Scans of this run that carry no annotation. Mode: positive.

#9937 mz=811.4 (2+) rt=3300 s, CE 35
533.3 10
666.2 17
680.3 62
723.0 25
728.0 7
736.8 100
737.5 26
788.5 23
793.3 6
794.0 7
995.5 5
1065.4 6
1066.5 7
1164.5 10
1165.5 14
1166.5 6
1222.5 8

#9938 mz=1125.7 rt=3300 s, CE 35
996.6 8
1039.6 5
1066.8 24
1067.7 100
1107.6 32

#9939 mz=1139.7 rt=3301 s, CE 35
1010.6 6
1081.6 100
1121.6 37

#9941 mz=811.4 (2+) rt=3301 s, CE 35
666.1 12
680.2 63
681.1 9
722.3 4
723.0 13
727.7 5
736.6 100
737.4 21
787.8 6
788.5 15
793.1 8
794.0 6
1065.5 7
1066.5 5
1164.5 13
1165.5 13
1166.6 4
1221.5 6
1222.5 7

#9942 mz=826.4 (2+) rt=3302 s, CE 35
308.2 10
456.3 14
509.3 12
680.4 21
681.5 50
687.0 26
687.7 38
688.4 17
695.8 100
738.6 25
743.6 43
744.5 48
745.8 12
751.5 23
752.3 65
752.9 37
759.8 14
760.4 22
763.0 10
785.2 72
786.1 15
794.1 57
794.9 33
804.0 42
808.2 22
808.9 64
809.7 36
858.5 15
944.3 10
1025.5 11
1063.4 18
1097.4 12
1181.5 12
1196.7 38
1197.6 13
1237.6 12

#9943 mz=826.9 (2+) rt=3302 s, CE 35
391.1 6
421.2 7
571.2 8
681.7 16
687.7 52
696.1 47
696.9 7
730.9 7
738.8 13
743.7 9
744.5 34
751.8 13
752.5 100
753.4 11
760.5 10
772.0 10
775.1 6
785.9 31
786.8 6
794.4 45
795.0 14
804.3 33
804.9 6
805.9 11
808.6 54
809.5 66
810.5 21
811.4 8
817.5 5
1009.5 6
1081.5 5
1180.7 7
1196.4 17
1197.2 14
1237.7 8
1253.6 10

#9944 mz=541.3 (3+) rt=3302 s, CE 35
491.3 10
509.6 8
679.8 4
736.5 100

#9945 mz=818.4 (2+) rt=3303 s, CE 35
472.1 8
571.2 5
666.2 20
674.0 4
680.1 43
688.0 7
722.4 8
723.0 11
727.7 5
730.2 5
735.2 6
736.5 63
744.0 16
744.9 4
777.7 33
778.5 10
786.6 100
800.9 30
994.4 9
995.5 4
1065.6 12
1066.5 5
1164.5 36
1165.6 14
1221.6 12
1222.7 6
1358.8 5

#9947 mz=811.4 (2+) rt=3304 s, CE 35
666.2 14
666.9 5
680.2 52
681.0 14
722.7 13
723.4 6
728.0 8
736.7 100
737.4 37
788.3 16
789.0 7
793.6 11
1065.6 4
1066.5 7
1164.5 8
1165.5 17
1166.6 5
1222.5 7

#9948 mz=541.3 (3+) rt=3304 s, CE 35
491.3 10
509.6 9
680.1 5
736.5 100

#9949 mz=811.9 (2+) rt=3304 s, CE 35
666.2 8
666.9 10
679.8 8
680.7 54
681.4 8
722.5 6
723.5 18
728.2 5
728.8 4
736.7 41
737.4 100
788.7 20
789.5 6
794.0 15
1066.5 5
1067.4 5
1164.6 6
1165.5 13
1166.5 16
1223.5 7

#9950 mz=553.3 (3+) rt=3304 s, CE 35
425.8 17
451.2 8
451.9 12
457.2 16
460.6 9
466.4 10
481.0 12
482.0 8
489.2 11
504.8 8
519.8 11
527.4 10
528.1 8
529.4 11
533.7 18
538.3 18
541.9 24
575.4 39
576.4 7
607.9 11
621.9 25
623.1 11
630.5 8
632.0 58
639.1 8
668.3 9
676.5 27
680.4 9
681.7 15
682.3 9
690.6 100
691.5 13
701.3 10
702.0 9
733.1 30
747.0 16

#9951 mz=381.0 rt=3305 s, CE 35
312.0 33
313.0 100

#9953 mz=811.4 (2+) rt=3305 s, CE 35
666.2 15
667.0 5
680.3 68
681.3 4
722.7 11
723.4 4
728.0 7
736.8 100
737.5 31
788.6 30
793.4 9
794.3 4
1065.4 5
1066.4 8
1164.5 9
1165.5 16
1166.4 8
1221.7 6
1222.5 7

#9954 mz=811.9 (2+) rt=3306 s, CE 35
666.1 9
667.0 14
680.2 33
681.0 53
723.2 18
728.6 7
736.7 50
737.5 100
788.8 16
789.4 6
794.0 13
1066.4 6
1067.6 7
1164.6 7
1165.5 13
1166.5 17
1222.5 5
1223.5 5

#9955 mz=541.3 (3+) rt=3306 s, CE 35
491.3 11
497.9 5
509.8 6
525.8 7
680.0 5
736.5 100
737.3 5

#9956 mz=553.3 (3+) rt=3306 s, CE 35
425.9 21
451.3 15
457.0 13
460.7 7
466.4 9
467.5 6
481.1 11
481.9 6
489.3 11
498.5 8
516.9 6
527.5 11
529.5 8
532.3 13
533.8 16
538.5 16
541.8 28
575.2 17
575.9 14
583.5 7
621.9 21
623.0 13
630.3 7
632.0 43
632.9 7
668.6 6
676.4 23
680.5 6
681.8 15
690.5 100
691.4 6
701.5 29
724.6 8
732.9 19
747.0 10
757.3 7

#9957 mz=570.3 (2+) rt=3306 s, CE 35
482.9 5
505.8 4
539.6 6
541.5 100
561.5 16

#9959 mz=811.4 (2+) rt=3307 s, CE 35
666.2 16
666.9 4
680.3 57
681.4 4
722.8 11
723.4 6
736.8 100
737.5 29
788.5 15
793.6 7
1066.5 4
1164.5 8
1165.5 13
1166.6 6
1222.5 8

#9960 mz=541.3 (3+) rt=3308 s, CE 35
491.4 27
498.0 6
509.3 6
525.3 5
582.8 4
626.3 5
680.2 8
736.3 100
737.0 85

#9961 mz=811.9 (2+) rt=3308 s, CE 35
666.1 6
666.8 11
680.1 19
680.8 31
681.5 7
723.2 14
723.9 4
728.5 4
737.1 100
737.9 22
788.9 21
794.1 11
1067.4 5
1164.5 5
1165.5 9
1166.6 16
1223.5 6

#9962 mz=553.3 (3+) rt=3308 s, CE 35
239.9 10
396.4 10
417.4 13
426.1 30
443.3 11
457.0 41
460.9 15
466.6 14
468.2 17
481.6 14
498.4 31
520.0 12
529.4 12
532.3 15
533.6 24
538.5 19
541.8 28
542.7 11
575.4 100
602.2 14
609.2 17
622.0 25
631.2 17
631.9 59
632.6 12
638.2 11
676.4 38
677.1 13
682.0 34
690.2 74
690.8 31
701.3 26
702.1 13
732.9 19
733.8 11
747.1 27

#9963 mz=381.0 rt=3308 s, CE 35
312.1 42
313.0 100

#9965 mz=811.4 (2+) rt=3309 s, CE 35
666.3 13
680.2 42
681.0 10
722.8 12
723.8 4
728.1 4
736.9 100
788.4 15
793.6 10
1066.4 5
1164.7 9
1165.5 16
1166.7 6
1222.5 9

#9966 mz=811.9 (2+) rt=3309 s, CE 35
666.1 10
666.9 18
680.2 28
680.9 59
722.7 7
723.5 25
728.2 9
736.7 42
737.3 100
738.0 27
788.8 27
789.4 9
793.8 4
794.5 11
802.7 5
1066.5 7
1067.6 6
1164.4 8
1165.5 16
1166.5 17
1167.5 5
1222.5 6
1223.5 8

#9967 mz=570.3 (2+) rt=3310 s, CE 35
483.1 6
505.8 5
539.3 4
541.5 100
561.5 12

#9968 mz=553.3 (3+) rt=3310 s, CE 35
426.0 37
451.3 18
457.1 31
460.7 13
466.6 12
468.0 18
481.1 18
482.0 11
504.2 11
510.7 10
519.6 14
527.6 12
529.5 19
532.5 11
533.7 31
538.5 21
541.5 20
542.1 35
575.5 60
579.5 10
583.3 10
621.9 32
623.0 13
630.2 12
632.0 72
667.9 12
676.5 47
680.2 13
681.6 18
682.4 18
690.3 100
691.1 75
701.6 40
733.1 42
747.0 16
821.0 12

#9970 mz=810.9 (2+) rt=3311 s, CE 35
666.0 16
680.0 51
680.8 4
722.6 14
736.5 100
737.5 7
788.0 17
792.9 6
793.7 5
1065.4 8
1164.5 17
1165.6 9
1221.4 6
1222.5 5

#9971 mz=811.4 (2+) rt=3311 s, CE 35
666.3 14
680.2 43
681.0 13
722.7 11
736.9 100
737.9 5
788.3 15
789.0 6
793.6 8
1066.4 7
1164.5 8
1165.5 17
1166.6 4
1222.6 6

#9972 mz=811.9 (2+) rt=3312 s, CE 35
666.6 13
680.2 17
681.0 36
722.8 4
723.4 7
728.6 6
737.1 100
738.0 16
788.8 18
789.6 5
794.1 10
1067.5 5
1165.6 10
1166.5 11
1223.5 6

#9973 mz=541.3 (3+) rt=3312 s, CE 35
491.4 17
497.7 6
509.7 17
525.6 7
680.1 6
736.4 100
737.0 50

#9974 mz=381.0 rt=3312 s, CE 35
312.0 30
312.9 100

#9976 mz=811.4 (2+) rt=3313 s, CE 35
666.2 16
680.2 58
680.9 16
723.0 14
728.0 7
736.7 100
737.4 36
788.5 23
793.2 6
793.9 5
1065.4 5
1066.5 7
1164.5 8
1165.5 21
1166.5 6
1222.6 10

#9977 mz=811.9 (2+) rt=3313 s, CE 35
666.8 11
680.1 20
680.9 48
722.6 4
723.5 13
728.6 5
737.1 100
738.0 21
789.0 25
793.7 7
794.4 9
1066.5 5
1067.5 4
1164.5 5
1165.6 10
1166.5 12
1223.5 7

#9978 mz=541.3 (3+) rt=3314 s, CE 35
491.3 12
509.6 6
525.8 7
680.0 6
736.5 100
737.5 5

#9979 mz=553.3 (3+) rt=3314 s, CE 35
421.1 12
425.7 28
426.4 14
451.3 14
457.0 16
460.7 26
466.4 12
467.7 18
481.5 17
489.9 18
527.6 17
529.6 17
533.4 31
538.3 27
541.9 64
566.6 13
575.4 75
583.3 13
621.7 28
622.4 20
623.1 17
630.5 17
632.0 100
633.1 13
668.0 12
669.1 17
676.5 59
680.4 13
681.8 41
690.2 91
691.0 87
701.3 26
702.0 22
733.0 49
747.1 32
821.1 16

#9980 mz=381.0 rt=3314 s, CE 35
312.0 37
313.0 100

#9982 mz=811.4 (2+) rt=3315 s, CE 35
666.2 14
666.9 9
679.9 21
680.5 61
722.8 16
723.5 6
728.0 8
736.8 100
737.5 36
788.5 25
793.3 6
793.9 10
995.4 5
1065.5 6
1066.5 8
1067.5 4
1164.5 11
1165.5 21
1166.6 6
1221.6 5
1222.6 9

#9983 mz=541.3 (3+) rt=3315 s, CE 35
491.4 12
509.6 8
680.0 5
736.5 100

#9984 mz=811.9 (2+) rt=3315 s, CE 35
666.0 12
667.0 17
680.2 26
680.9 72
722.8 8
723.5 21
728.2 4
729.0 8
736.9 79
737.5 100
738.3 6
788.9 34
794.1 14
802.4 4
995.5 5
1066.5 6
1067.4 12
1164.5 6
1165.6 14
1166.5 28
1222.4 9
1223.5 8

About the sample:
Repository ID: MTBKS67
